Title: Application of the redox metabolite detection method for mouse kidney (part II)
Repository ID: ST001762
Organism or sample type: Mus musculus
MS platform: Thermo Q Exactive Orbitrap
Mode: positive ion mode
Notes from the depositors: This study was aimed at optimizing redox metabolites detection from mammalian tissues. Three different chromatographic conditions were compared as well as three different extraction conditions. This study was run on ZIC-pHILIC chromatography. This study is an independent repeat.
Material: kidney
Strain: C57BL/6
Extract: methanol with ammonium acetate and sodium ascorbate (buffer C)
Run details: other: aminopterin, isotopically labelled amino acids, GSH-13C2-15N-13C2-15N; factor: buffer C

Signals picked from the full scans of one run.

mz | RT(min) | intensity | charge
369.124 | 13.66 | 9.4e4 | -
258.110 | 13.70 | 6.5e5 | -
347.142 | 13.70 | 4.8e5 | 1
162.112 | 13.70 | 2.6e5 | -
132.077 | 13.70 | 2.5e5 | -
203.053 | 13.70 | 9.2e4 | -
268.893 | 13.70 | 8.0e4 | -
128.953 | 13.73 | 7.0e5 | -
933.582 | 13.73 | 1.1e5 | -
933.229 | 13.77 | 8.5e4 | -
203.150 | 13.77 | 7.9e4 | -
355.154 | 13.81 | 3.5e5 | -
660.057 | 13.84 | 1.6e5 | -
303.202 | 13.84 | 1.2e5 | -
714.810 | 13.92 | 5.4e5 | -
160.076 | 13.95 | 1.1e6 | -
659.825 | 13.95 | 3.3e5 | -
835.047 | 13.95 | 1.5e5 | -
304.198 | 13.95 | 1.1e5 | -
714.643 | 13.99 | 6.7e5 | -
714.977 | 13.99 | 2.8e5 | -
307.161 | 13.99 | 2.4e5 | -
659.903 | 13.99 | 2.2e5 | -
721.450 | 13.99 | 1.1e5 | -
857.669 | 13.99 | 8.5e4 | -
835.153 | 14.02 | 2.3e5 | -
779.701 | 14.02 | 2.2e5 | -
659.593 | 14.02 | 1.7e5 | -
857.571 | 14.02 | 1.4e5 | -
149.117 | 14.02 | 1.1e5 | -
991.681 | 14.05 | 3.8e5 | -
714.894 | 14.05 | 3.8e5 | -
881.716 | 14.05 | 3.1e5 | -
793.596 | 14.05 | 2.2e5 | -
659.748 | 14.05 | 2.2e5 | -
881.606 | 14.05 | 2.1e5 | -
659.671 | 14.05 | 2.1e5 | -
933.699 | 14.05 | 1.8e5 | -
793.545 | 14.05 | 1.7e5 | -
714.393 | 14.05 | 1.5e5 | -
857.371 | 14.05 | 1.3e5 | -
660.056 | 14.05 | 1.3e5 | -
705.555 | 14.05 | 8.4e4 | -
714.727 | 14.07 | 7.0e5 | -
933.405 | 14.07 | 4.2e5 | -
714.476 | 14.07 | 3.6e5 | -
933.170 | 14.07 | 3.3e5 | -
991.617 | 14.07 | 2.9e5 | -
779.611 | 14.07 | 2.4e5 | -
231.069 | 14.07 | 2.2e5 | -
835.311 | 14.07 | 1.8e5 | -
933.111 | 14.07 | 1.7e5 | -
769.151 | 14.07 | 1.7e5 | -
768.969 | 14.07 | 1.2e5 | -
161.079 | 14.07 | 1.2e5 | -
755.663 | 14.07 | 1.1e5 | -
769.517 | 14.07 | 1.0e5 | -
210.108 | 14.07 | 8.0e4 | -
933.346 | 14.10 | 6.5e5 | -
191.077 | 14.10 | 5.8e5 | -
991.554 | 14.10 | 3.8e5 | -
881.660 | 14.10 | 3.6e5 | -
881.550 | 14.10 | 3.5e5 | -
779.518 | 14.10 | 2.6e5 | -
779.427 | 14.10 | 2.5e5 | -
881.438 | 14.10 | 2.2e5 | 3
779.793 | 14.10 | 2.2e5 | -
755.805 | 14.10 | 2.0e5 | -
225.052 | 14.10 | 1.9e5 | -
779.337 | 14.10 | 1.7e5 | -
715.144 | 14.10 | 1.6e5 | -
226.086 | 14.10 | 1.5e5 | -
705.474 | 14.10 | 1.3e5 | -
779.975 | 14.10 | 1.2e5 | -
933.055 | 14.10 | 1.2e5 | -
793.396 | 14.10 | 1.2e5 | -
882.825 | 14.10 | 1.1e5 | -
291.024 | 14.10 | 1.1e5 | -
311.035 | 14.10 | 9.9e4 | -
721.587 | 14.10 | 9.3e4 | -
755.566 | 14.10 | 9.2e4 | -
289.053 | 14.10 | 8.9e4 | -
297.041 | 14.10 | 8.3e4 | -
260.171 | 14.12 | 1.0e6 | 1
169.095 | 14.12 | 9.9e5 | -
155.127 | 14.12 | 7.1e5 | -
933.287 | 14.12 | 4.1e5 | -
705.056 | 14.12 | 3.0e5 | 3
129.102 | 14.12 | 2.8e5 | -
991.806 | 14.12 | 2.8e5 | -
84.081 | 14.12 | 2.1e5 | -
137.103 | 14.12 | 2.0e5 | -
835.363 | 14.12 | 1.8e5 | -
991.430 | 14.12 | 1.8e5 | 2
715.061 | 14.12 | 1.6e5 | -
769.333 | 14.12 | 1.4e5 | -
991.364 | 14.12 | 1.4e5 | 2
650.898 | 14.12 | 1.3e5 | -
769.424 | 14.12 | 1.3e5 | -
358.200 | 14.12 | 1.3e5 | -
